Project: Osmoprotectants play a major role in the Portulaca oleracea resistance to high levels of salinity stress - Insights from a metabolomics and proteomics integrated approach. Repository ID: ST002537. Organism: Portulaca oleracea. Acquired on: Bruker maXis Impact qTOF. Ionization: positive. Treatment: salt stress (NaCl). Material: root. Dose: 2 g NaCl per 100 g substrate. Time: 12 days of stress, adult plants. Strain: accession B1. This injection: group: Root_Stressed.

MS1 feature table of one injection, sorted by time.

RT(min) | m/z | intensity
10.58 | 925.663 | 8.3e2
10.58 | 430.889 | 7.4e2
10.59 | 353.267 | 9.5e2
10.60 | 780.557 | 1.0e3
10.60 | 758.219 | 8.4e2
10.60 | 797.914 | 7.5e2
10.61 | 290.183 | 7.5e2
10.62 | 868.121 | 1.1e3
10.62 | 926.162 | 9.2e2
10.63 | 664.465 | 1.0e3
10.63 | 371.228 | 8.2e2
10.64 | 751.535 | 1.1e3
10.64 | 698.594 | 8.1e2
10.65 | 983.703 | 9.0e2
10.66 | 489.807 | 9.8e2
10.66 | 722.514 | 8.7e2
10.66 | 700.507 | 8.2e2
10.66 | 778.566 | 9.1e2
10.66 | 509.849 | 9.0e2
10.66 | 874.966 | 8.0e2
10.67 | 952.688 | 8.4e2
10.67 | 855.953 | 7.1e2
10.68 | 758.884 | 1.1e3
10.68 | 955.182 | 8.3e2
10.68 | 913.661 | 7.2e2
10.69 | 816.925 | 1.2e3
10.69 | 809.576 | 8.7e2
10.70 | 700.842 | 1.0e3
10.70 | 306.892 | 8.5e2
10.70 | 664.463 | 8.0e2
10.71 | 739.874 | 7.5e2
10.71 | 549.407 | 7.1e2
10.71 | 810.079 | 8.9e2
10.73 | 367.112 | 8.1e2
10.74 | 344.228 | 1.0e3
10.75 | 925.661 | 1.0e3
10.75 | 461.363 | 9.6e2
10.75 | 855.285 | 8.9e2
10.75 | 758.551 | 8.3e2
10.76 | 482.404 | 1.1e3
10.76 | 406.329 | 8.6e2
10.76 | 324.152 | 1.2e3
10.76 | 438.378 | 9.8e2
10.76 | 955.183 | 9.3e2
10.77 | 681.494 | 1.1e3
10.77 | 817.257 | 9.6e2
10.77 | 693.637 | 7.7e2
10.77 | 752.035 | 7.6e2
10.77 | 701.178 | 7.4e2
10.78 | 1012.719 | 9.8e2
10.79 | 781.057 | 9.8e2
10.79 | 550.628 | 7.5e2
10.80 | 777.897 | 8.6e2
10.80 | 1042.243 | 7.8e2
10.81 | 300.930 | 8.2e2
10.81 | 526.429 | 8.5e2
10.83 | 897.140 | 9.5e2
10.83 | 720.526 | 8.6e2
10.83 | 397.271 | 8.2e2
10.83 | 489.807 | 7.4e2
10.84 | 468.388 | 8.2e2
10.85 | 359.317 | 1.0e3
10.85 | 353.266 | 7.9e2
10.86 | 758.885 | 9.6e2
10.86 | 797.245 | 7.2e2
10.86 | 1013.226 | 7.0e2
10.86 | 719.856 | 7.7e2
10.87 | 810.078 | 9.2e2
10.87 | 955.682 | 7.8e2
10.88 | 549.407 | 1.0e3
10.90 | 700.842 | 7.9e2
10.91 | 453.785 | 1.3e3
10.91 | 513.841 | 1.0e3
10.91 | 297.242 | 8.5e2
10.91 | 360.322 | 7.4e2
10.92 | 797.580 | 1.1e3
10.92 | 809.576 | 9.9e2
10.92 | 955.181 | 9.6e2
10.92 | 315.156 | 8.4e2
10.92 | 758.883 | 8.1e2
10.92 | 654.331 | 8.1e2
10.92 | 406.328 | 7.9e2
10.93 | 739.871 | 8.4e2
10.93 | 431.241 | 8.1e2
10.94 | 834.708 | 1.2e3
10.94 | 300.896 | 1.1e3
10.94 | 354.284 | 8.0e2
10.94 | 344.227 | 7.8e2
10.94 | 1012.724 | 7.3e2
10.95 | 664.463 | 9.6e2
10.95 | 308.193 | 8.7e2
10.96 | 758.550 | 8.2e2
10.96 | 523.863 | 8.8e2
10.97 | 816.925 | 8.3e2
10.98 | 839.663 | 1.4e3
10.98 | 913.660 | 9.4e2
10.99 | 856.632 | 8.0e2
11.00 | 461.362 | 1.1e3
11.00 | 698.592 | 9.0e2
11.00 | 751.536 | 8.8e2
